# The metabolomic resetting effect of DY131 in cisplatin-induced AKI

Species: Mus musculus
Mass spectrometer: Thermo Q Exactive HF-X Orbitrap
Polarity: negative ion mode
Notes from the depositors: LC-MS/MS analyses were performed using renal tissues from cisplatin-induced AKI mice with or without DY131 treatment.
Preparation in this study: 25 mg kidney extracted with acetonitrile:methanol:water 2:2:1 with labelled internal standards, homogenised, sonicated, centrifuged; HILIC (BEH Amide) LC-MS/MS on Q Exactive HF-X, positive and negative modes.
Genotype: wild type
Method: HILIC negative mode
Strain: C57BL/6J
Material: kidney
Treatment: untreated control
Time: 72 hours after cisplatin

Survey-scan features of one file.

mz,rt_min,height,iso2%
84.008,2.58,1.4e5,-
168.033,2.58,5.8e4,-
437.074,2.60,1.0e5,-
135.065,2.60,9.3e4,-
302.035,2.60,6.6e4,-
218.006,2.60,5.5e4,-
78.918,2.60,3.3e4,-
783.517,2.62,1.6e5,-
238.144,2.62,1.3e5,-
323.088,2.62,1.2e5,-
234.061,2.62,7.9e4,-
299.098,2.62,7.5e4,-
737.476,2.62,7.1e4,-
557.288,2.63,1.9e5,-
765.507,2.63,1.4e5,-
124.606,2.63,1.4e5,-
110.024,2.63,7.1e4,-
734.475,2.63,6.6e4,-
922.594,2.63,6.5e4,-
169.007,2.65,1.5e5,-
112.050,2.66,2.1e5,-
735.480,2.66,5.9e4,-
912.576,2.68,2.0e5,-
91.029,2.68,1.2e5,-
90.027,2.68,4.7e4,-
872.580,2.69,1.8e5,-
250.145,2.69,9.5e4,-
93.033,2.69,8.0e4,-
531.271,2.71,2.1e5,-
244.976,2.71,1.9e5,-
226.144,2.71,1.7e5,-
165.054,2.71,1.4e5,-
236.105,2.71,5.9e4,-
235.973,2.71,4.9e4,-
309.170,2.72,2.2e5,-
271.075,2.72,8.7e4,-
252.160,2.72,5.8e4,-
240.160,2.72,5.5e4,-
339.199,2.72,4.2e4,-
187.087,2.74,1.6e5,-
137.035,2.74,1.4e5,-
228.160,2.74,8.2e4,-
206.154,2.74,7.7e4,-
776.558,2.75,2.2e5,-
245.093,2.75,9.5e4,-
154.036,2.75,9.4e4,-
145.049,2.75,9.3e4,-
207.050,2.75,6.6e4,-
312.171,2.75,6.2e4,-
212.128,2.76,9.5e4,-
254.139,2.76,6.7e4,-
194.081,2.76,4.1e4,-
720.497,2.78,1.9e5,-
293.176,2.78,9.9e4,-
479.277,2.78,5.8e4,-
481.256,2.78,4.1e4,-
826.594,2.80,2.2e5,-
836.582,2.80,1.2e5,-
302.918,2.81,9.7e4,-
224.128,2.81,8.4e4,-
189.003,2.81,3.0e4,-
114.018,2.83,1.9e5,-
300.920,2.83,8.5e4,-
303.233,2.83,7.0e4,-
162.041,2.83,6.0e4,-
752.524,2.84,1.7e5,-
700.527,2.84,1.3e5,-
222.113,2.84,1.1e5,-
240.019,2.84,6.2e4,-
469.099,2.87,8.5e4,-
126.019,2.88,1.0e5,-
127.014,2.88,7.0e4,-
1010.608,2.90,1.6e5,-
289.067,2.90,1.4e5,-
78.958,2.90,7.3e4,-
179.996,2.90,4.9e4,-
108.044,2.91,2.1e5,-
85.028,2.91,1.9e5,-
747.476,2.91,1.6e5,-
986.603,2.91,1.5e5,-
718.537,2.91,1.5e5,-
130.086,2.91,9.2e4,-
1006.576,2.91,8.9e4,-
286.068,2.91,7.4e4,-
378.116,2.93,2.1e5,-
355.089,2.93,1.9e5,-
712.491,2.93,1.6e5,-
417.078,2.93,1.4e5,-
735.479,2.93,1.1e5,-
218.006,2.93,9.3e4,-
333.093,2.94,1.8e5,-
347.072,2.94,1.2e5,-
204.066,2.94,1.1e5,-
509.113,2.96,1.7e5,-
465.098,2.96,1.2e5,-
100.003,2.96,1.1e5,-
401.051,2.96,9.7e4,-
592.363,2.97,1.3e5,-
179.037,2.97,9.6e4,-
143.107,2.97,6.5e4,-
105.018,2.97,6.5e4,-
210.023,2.97,5.9e4,-
192.958,3.00,2.4e5,-
194.955,3.00,7.8e4,-
794.545,3.02,1.5e5,-
168.913,3.02,9.2e4,-
228.009,3.03,1.7e5,-
450.205,3.03,1.7e5,-
96.969,3.05,1.8e5,-
840.530,3.08,2.1e5,-
816.528,3.08,1.0e5,-
123.901,3.09,1.6e5,-
103.002,3.11,1.9e5,-
85.003,3.11,1.5e5,-
124.006,3.11,1.2e5,-
339.115,3.14,1.7e5,-
191.019,3.14,1.5e5,-
191.978,3.14,1.3e5,-
96.921,3.15,2.2e5,-
72.942,3.15,8.7e4,-
792.531,3.17,6.0e4,-
193.978,3.18,2.4e5,-
132.867,3.20,2.3e5,-
214.020,3.21,1.9e5,-
258.003,3.21,1.6e5,-
845.630,3.21,1.5e5,-
156.006,3.21,1.4e5,-
230.024,3.21,1.2e5,-
848.645,3.21,8.4e4,-
149.044,3.23,1.6e5,-
168.913,3.23,1.4e5,-
297.152,3.24,1.2e5,-
331.140,3.24,1.1e5,-
210.023,3.24,1.0e5,-
617.369,3.24,9.1e4,-
207.024,3.24,7.1e4,-
105.018,3.24,5.1e4,-
137.939,3.26,2.4e5,-
253.092,3.26,2.1e5,-
88.003,3.26,1.0e5,-
248.092,3.26,8.2e4,-
234.080,3.26,6.2e4,-
469.099,3.26,4.8e4,-
735.522,3.27,2.3e5,-
365.120,3.27,1.8e5,-
109.039,3.27,1.6e5,-
218.006,3.27,1.3e5,-
155.982,3.27,1.1e5,-
169.061,3.27,8.6e4,-
604.363,3.27,8.2e4,-
147.029,3.27,7.5e4,-
73.028,3.27,4.8e4,-
240.033,3.29,2.1e5,-
552.272,3.29,1.8e5,-
159.029,3.29,1.6e5,-
371.207,3.29,1.2e5,-
605.370,3.29,1.1e5,-
122.023,3.29,8.4e4,-
85.028,3.30,1.9e5,-
219.038,3.30,1.9e5,-
254.139,3.30,1.2e5,-
157.122,3.30,1.2e5,-
251.078,3.30,9.4e4,-
116.034,3.30,8.9e4,-
127.014,3.30,5.9e4,-
864.575,3.30,5.4e4,-
144.029,3.30,5.4e4,-
290.051,3.30,4.6e4,-
687.543,3.32,2.1e5,-
266.994,3.32,2.0e5,-
798.576,3.32,1.8e5,-
165.054,3.32,1.8e5,-
197.056,3.32,1.8e5,-
233.078,3.32,1.8e5,-
110.035,3.32,1.7e5,-
115.039,3.32,1.5e5,-
114.018,3.32,1.5e5,-
156.990,3.32,1.5e5,-
165.983,3.32,1.5e5,-
325.184,3.32,1.3e5,-
606.378,3.32,1.3e5,-
194.012,3.32,7.7e4,-
131.993,3.32,7.3e4,-
291.083,3.32,6.1e4,-
283.083,3.32,5.1e4,-
289.067,3.32,4.6e4,-
179.037,3.33,1.2e5,-
97.757,3.33,1.1e5,-
685.530,3.33,8.5e4,-
126.030,3.33,8.2e4,-
342.094,3.33,7.8e4,-
158.909,3.33,5.5e4,-
196.001,3.33,4.9e4,-
187.097,3.33,4.3e4,-
102.018,3.35,1.7e5,-
174.991,3.35,1.1e5,-
356.219,3.36,2.1e5,-
462.175,3.38,1.4e5,-
164.996,3.38,7.9e4,-
166.992,3.38,5.8e4,-
196.047,3.39,1.9e5,-
279.232,3.39,1.2e5,-
843.659,3.41,1.6e5,-
239.039,3.41,1.4e5,-
278.050,3.41,1.1e5,-
254.114,3.41,1.1e5,-
127.014,3.41,8.4e4,-
105.018,3.41,5.8e4,-
164.057,3.42,1.6e5,-
84.008,3.42,1.3e5,-
86.023,3.42,1.0e5,-
857.587,3.44,1.3e5,-
80.964,3.44,5.3e4,-
131.993,3.45,8.4e4,-
94.029,3.45,6.3e4,-
255.062,3.45,5.4e4,-
118.040,3.45,3.6e4,-
74.023,3.47,2.1e5,-
738.542,3.47,1.7e5,-
173.008,3.47,7.8e4,-
293.176,3.47,6.7e4,-
186.076,3.47,6.3e4,-
227.201,3.47,4.8e4,-
735.523,3.48,1.6e5,-
798.575,3.48,1.1e5,-
225.168,3.48,5.3e4,-
256.013,3.51,9.3e4,-
918.613,3.51,7.9e4,-
552.308,3.53,2.0e5,-
197.092,3.54,1.0e5,-
228.124,3.54,8.7e4,-
199.037,3.56,1.8e5,-
148.039,3.56,1.2e5,-
277.082,3.56,1.0e5,-
157.122,3.57,1.1e5,-
262.093,3.57,9.8e4,-
469.100,3.57,6.4e4,-
160.039,3.57,5.5e4,-
254.139,3.59,2.4e5,-
130.086,3.59,1.9e5,-
95.951,3.59,1.6e5,-
188.092,3.59,1.5e5,-
464.314,3.59,1.4e5,-
116.034,3.60,1.4e5,-
124.039,3.62,7.0e4,-
296.100,3.62,5.2e4,-
627.348,3.64,1.6e5,-
156.990,3.64,1.4e5,-
85.003,3.64,1.3e5,-
838.560,3.64,1.2e5,-
303.232,3.64,7.0e4,-
781.504,3.65,2.2e5,-
257.114,3.65,1.0e5,-
74.024,3.65,7.2e4,-
461.249,3.65,6.5e4,-
138.019,3.67,1.5e5,-
151.060,3.67,1.3e5,-
621.387,3.67,1.2e5,-
245.012,3.67,1.1e5,-
142.050,3.67,7.8e4,-
624.388,3.67,4.5e4,-
244.082,3.67,4.2e4,-
214.107,3.68,2.2e5,-
283.264,3.68,1.8e5,-
171.102,3.68,1.0e5,-
152.034,3.68,9.1e4,-
143.107,3.68,6.1e4,-
753.472,3.68,5.7e4,-
212.092,3.68,4.3e4,-
242.139,3.70,1.2e5,-
169.061,3.70,9.4e4,-
325.089,3.70,5.9e4,-
91.029,3.70,3.5e4,-
110.035,3.71,1.1e5,-
206.154,3.71,6.5e4,-
149.968,3.71,5.6e4,-
167.070,3.71,3.1e4,-
557.319,3.73,2.3e5,-
243.135,3.73,2.1e5,-
554.108,3.73,1.9e5,-
530.301,3.73,1.5e5,-
409.235,3.73,1.3e5,-
97.757,3.73,4.2e4,-
253.092,3.73,3.3e4,-
760.511,3.74,1.4e5,-
758.499,3.74,1.3e5,-
254.114,3.74,9.6e4,-
240.098,3.74,6.0e4,-
180.027,3.74,5.9e4,-
196.001,3.74,5.2e4,-
253.217,3.74,3.7e4,-
138.952,3.74,2.9e4,-
182.012,3.76,9.8e4,-
183.076,3.76,6.1e4,-
156.990,3.77,1.4e5,-
191.978,3.77,3.9e4,-
84.044,3.79,1.5e5,-
103.980,3.79,4.3e4,-
225.018,3.79,4.2e4,-
221.066,3.80,2.3e4,-
148.006,3.82,2.1e5,-
118.040,3.82,3.0e4,-
259.013,3.82,2.4e4,-
450.261,3.83,1.1e5,-
114.001,3.83,6.6e4,-
317.109,3.83,3.4e4,-
91.029,3.83,2.9e4,-
227.201,3.83,2.7e4,-
207.050,3.83,1.8e4,-
71.013,3.83,1.7e4,-
197.042,3.85,2.2e5,-
128.034,3.85,1.6e5,-
80.964,3.85,4.9e4,-
170.023,3.85,4.6e4,-
213.016,3.85,3.1e4,-
146.965,3.86,1.2e5,-
438.297,3.86,1.1e5,-
172.957,3.86,3.9e4,-
132.867,3.86,3.6e4,-
105.018,3.86,2.5e4,-
127.896,3.88,2.8e4,-
273.127,3.89,1.0e5,-
96.959,3.91,7.8e4,-
159.029,3.91,6.1e4,-
389.938,3.92,2.0e5,-
161.045,3.92,1.3e5,-
137.034,3.92,5.8e4,-
594.031,3.94,1.9e5,-
108.019,3.94,1.6e5,-
190.050,3.94,1.3e5,-
131.993,3.95,1.9e5,-
157.122,3.95,1.2e5,-
126.030,3.95,9.8e4,-
114.018,3.95,7.9e4,-
133.049,3.95,7.5e4,-
105.978,3.97,1.7e5,-
92.024,3.97,1.3e5,-
148.039,3.97,9.4e4,-
130.086,3.97,9.2e4,-
379.086,4.00,9.7e4,-
291.057,4.01,1.3e5,-
293.033,4.01,9.4e4,-
71.013,4.01,6.7e4,-
197.092,4.03,1.3e5,-
277.023,4.04,1.1e5,-
85.003,4.04,9.8e4,-
247.013,4.06,1.6e5,-
171.026,4.06,1.0e5,-
197.042,4.07,1.5e5,-
146.023,4.09,4.4e4,-
250.144,4.11,2.3e4,-
164.034,4.12,3.1e4,-
162.022,4.14,4.5e4,-
293.176,4.14,2.6e4,-
269.067,4.15,2.2e5,-
119.975,4.15,1.0e5,-
116.034,4.15,7.1e4,-
233.154,4.17,2.3e4,-
143.070,4.18,5.3e4,-
177.979,4.18,4.0e4,-
177.039,4.18,4.0e4,-
249.078,4.18,3.0e4,-
322.052,4.18,2.2e4,-
109.051,4.20,7.4e4,-
451.089,4.20,6.0e4,-
462.256,4.20,3.2e4,-
260.088,4.20,3.0e4,-
301.157,4.20,2.8e4,-
308.078,4.21,1.0e5,-
296.073,4.21,6.3e4,-
469.100,4.21,5.1e4,-
158.117,4.21,4.0e4,-
923.505,4.21,3.4e4,-
302.055,4.23,8.8e4,-
163.024,4.23,1.5e4,-
204.052,4.25,6.7e4,-
261.007,4.26,1.9e5,-
148.039,4.26,6.3e4,-
214.015,4.26,3.4e4,-
149.045,4.26,2.2e4,-
173.985,4.26,2.1e4,-
167.012,4.28,1.1e5,-
130.086,4.28,6.9e4,-
290.001,4.28,4.4e4,-
345.080,4.28,2.6e4,-
202.025,4.29,3.8e4,-
159.029,4.29,3.6e4,-
199.071,4.29,3.1e4,-
218.006,4.31,7.0e4,-
220.064,4.32,5.0e4,-
130.050,4.34,2.1e5,-
568.268,4.34,1.1e5,-
177.979,4.34,5.0e4,-
86.024,4.34,4.3e4,-
93.033,4.34,1.7e4,-
242.078,4.35,1.4e5,-
261.007,4.35,8.4e4,-
258.109,4.35,1.8e4,-
295.227,4.35,1.5e4,-
112.998,4.37,6.3e4,-
